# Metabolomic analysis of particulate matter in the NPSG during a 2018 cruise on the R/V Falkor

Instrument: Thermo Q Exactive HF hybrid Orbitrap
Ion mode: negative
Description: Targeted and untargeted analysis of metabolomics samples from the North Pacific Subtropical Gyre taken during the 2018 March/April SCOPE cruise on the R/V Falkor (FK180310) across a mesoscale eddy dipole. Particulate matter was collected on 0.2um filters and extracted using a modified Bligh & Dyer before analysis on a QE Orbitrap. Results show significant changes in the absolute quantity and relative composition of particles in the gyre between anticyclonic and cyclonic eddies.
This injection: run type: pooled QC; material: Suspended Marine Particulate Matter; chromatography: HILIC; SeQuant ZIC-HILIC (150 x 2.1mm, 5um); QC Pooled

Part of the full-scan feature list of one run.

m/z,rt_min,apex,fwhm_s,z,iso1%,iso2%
227.356,11.89,1.5e5,8,-,-,-
148.961,11.92,6.0e5,178,-,-,-
172.957,11.92,4.8e5,5,-,-,-
346.872,11.92,4.1e5,6,-,-,-
348.870,11.92,2.8e5,5,-,-,-
238.949,11.92,2.3e5,17,-,-,-
122.966,11.92,2.0e5,9,-,-,-
188.954,11.92,1.2e5,9,-,-,-
60.974,11.97,1.5e5,5,-,-,-
185.154,11.97,9.4e4,5,-,-,-
148.032,11.97,7.8e4,10,-,-,-
60.957,11.98,3.1e5,37,-,-,-
273.135,11.98,1.5e5,27,-,-,-
89.023,11.98,9.7e4,11,-,-,-
291.145,12.00,8.2e4,5,-,-,-
65.013,12.01,4.8e5,6,-,-,-
66.009,12.01,3.7e5,11,-,-,-
122.035,12.01,3.5e5,6,-,-,-
107.024,12.01,2.8e5,11,-,-,-
114.019,12.01,1.5e5,29,-,-,-
166.061,12.01,1.1e5,9,-,-,-
60.974,12.03,1.9e5,17,-,-,-
217.108,12.03,8.8e4,7,-,-,-
60.958,12.04,2.4e5,5,-,-,-
61.027,12.06,2.5e5,8,-,-,-
171.138,12.06,1.3e5,24,-,-,-
121.040,12.09,1.5e5,13,-,-,-
125.035,12.10,1.9e5,12,-,-,-
60.974,12.10,1.9e5,21,-,-,-
113.035,12.10,1.2e5,7,-,-,-
145.051,12.12,5.8e5,7,-,-,-
171.067,12.13,3.5e5,6,-,-,-
227.356,12.13,1.7e5,27,-,-,-
144.056,12.13,1.6e5,5,-,-,-
90.009,12.13,1.5e5,9,-,-,-
165.019,12.15,2.4e5,15,-,-,-
131.035,12.16,3.4e5,7,-,-,-
231.087,12.16,1.0e5,40,-,-,-
217.108,12.16,9.6e4,7,-,-,-
172.976,12.18,4.1e5,200,-,-,-
